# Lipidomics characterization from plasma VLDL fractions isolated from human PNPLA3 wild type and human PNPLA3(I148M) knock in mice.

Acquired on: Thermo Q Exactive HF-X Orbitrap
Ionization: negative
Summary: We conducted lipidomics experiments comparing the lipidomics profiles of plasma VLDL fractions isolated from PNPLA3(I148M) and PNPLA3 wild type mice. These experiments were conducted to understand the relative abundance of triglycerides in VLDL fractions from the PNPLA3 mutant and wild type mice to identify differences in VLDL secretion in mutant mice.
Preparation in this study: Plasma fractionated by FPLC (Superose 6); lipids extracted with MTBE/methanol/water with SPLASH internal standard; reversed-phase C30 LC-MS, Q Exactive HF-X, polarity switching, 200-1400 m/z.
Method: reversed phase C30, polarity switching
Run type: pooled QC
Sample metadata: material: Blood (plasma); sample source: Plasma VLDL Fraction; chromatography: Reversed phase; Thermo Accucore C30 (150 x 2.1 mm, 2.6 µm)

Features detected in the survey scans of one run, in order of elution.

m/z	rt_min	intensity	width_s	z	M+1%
878.583	11.07	3.8e4	19	-	-
507.876	11.07	2.0e4	28	-	-
528.813	11.07	4.3e4	30	-	-
564.895	11.08	5.1e4	35	-	-
498.970	11.09	3.8e4	54	-	-
496.973	11.09	3.5e4	54	-	-
592.829	11.09	2.3e4	30	-	-
462.889	11.11	4.1e4	30	-	-
468.916	11.11	3.5e4	29	-	-
510.866	11.11	3.2e4	29	-	-
502.879	11.11	2.6e4	30	-	-
515.925	11.11	2.6e4	31	-	-
501.415	11.11	2.2e4	56	-	-
589.838	11.11	2.1e4	34	-	-
576.815	11.11	4.0e4	35	-	-
438.949	11.11	3.5e4	34	-	-
509.897	11.11	2.3e4	15	-	-
454.900	11.13	5.7e4	33	-	-
474.907	11.13	5.7e4	42	-	-
524.907	11.13	2.8e4	31	-	-
469.945	11.14	5.8e4	76	-	-
541.861	11.14	3.4e4	29	-	-
436.952	11.14	3.4e4	35	-	-
602.851	11.14	3.0e4	28	-	-
537.433	11.16	2.1e4	54	-	-
789.527	11.18	2.2e4	13	-	-
457.901	11.19	2.5e4	56	-	-
302.599	11.21	2.3e4	3	-	-
687.469	11.22	2.8e4	48	-	-
548.958	11.22	2.2e4	17	-	-
776.546	11.22	5.7e4	19	1	57
675.434	11.24	2.8e4	38	1	52
357.012	11.24	2.5e4	21	-	-
579.459	11.25	4.9e4	45	-	-
788.524	11.25	3.5e4	18	-	-
662.860	11.25	2.2e4	16	-	-
506.443	11.25	2.2e4	50	-	-
583.921	11.25	2.3e4	18	-	-
477.408	11.26	5.6e4	49	-	-
715.501	11.26	2.8e4	8	-	-
703.465	11.27	2.7e4	46	-	-
532.460	11.27	2.5e4	47	-	-
504.428	11.28	2.4e4	47	-	-
963.539	11.29	2.5e4	20	-	-
634.509	11.29	2.3e4	48	-	-
214.515	11.29	2.1e4	10	-	-
953.539	11.29	3.5e4	16	1	72
909.573	11.30	2.8e4	15	1	54
437.400	11.30	2.6e4	69	-	-
582.844	11.30	2.2e4	24	-	-
553.426	11.31	2.1e4	47	-	-
486.423	11.31	2.0e4	51	-	-
479.406	11.32	2.2e4	22	-	-
659.438	11.33	2.2e4	12	-	-
962.536	11.33	3.7e4	17	-	-
212.910	11.33	2.3e4	16	-	-
483.470	11.33	2.1e4	26	-	-
606.477	11.34	4.4e4	45	1	63
631.898	11.34	2.3e4	15	-	-
226.966	11.35	2.4e4	5	-	-
249.043	11.35	2.3e4	17	-	-
855.585	11.35	2.1e4	17	-	-
920.563	11.35	2.1e4	10	-	-
590.483	11.36	3.5e4	45	-	-
544.448	11.36	2.6e4	48	-	-
618.515	11.36	2.2e4	20	-	-
578.446	11.37	5.0e4	46	-	-
861.593	11.37	4.9e4	42	-	-
841.625	11.37	2.6e4	24	-	-
373.045	11.38	6.0e4	82	-	-
589.487	11.38	2.4e4	3	-	-
214.518	11.38	2.2e4	6	-	-
239.129	11.39	4.4e4	69	-	-
217.072	11.39	3.7e4	57	-	-
215.165	11.39	2.2e4	63	-	-
294.179	11.40	5.0e4	52	-	-
766.538	11.40	2.9e4	20	-	-
718.575	11.40	2.4e4	47	-	-
478.412	11.40	2.1e4	49	-	-
285.065	11.40	2.1e4	17	-	-
309.171	11.41	2.8e4	51	-	-
227.005	11.41	2.7e4	64	-	-
813.597	11.41	2.4e4	27	-	-
514.455	11.41	2.2e4	59	-	-
221.154	11.42	3.4e4	62	-	-
214.514	11.42	2.4e4	5	-	-
241.144	11.42	2.1e4	102	-	-
688.797	11.42	2.1e4	25	-	-
452.990	11.43	2.4e4	83	-	-
569.515	11.43	2.1e4	51	-	-
569.460	11.43	2.1e4	31	-	-
738.509	11.44	5.2e4	18	1	59
227.129	11.44	2.5e4	40	-	-
502.880	11.44	2.1e4	16	-	-
515.925	11.44	2.0e4	40	-	-
215.129	11.44	2.3e4	46	-	-
474.286	11.45	4.7e4	45	-	-
861.550	11.45	4.2e4	19	-	-
471.404	11.45	3.8e4	47	-	-
802.474	11.45	2.7e4	4	-	-
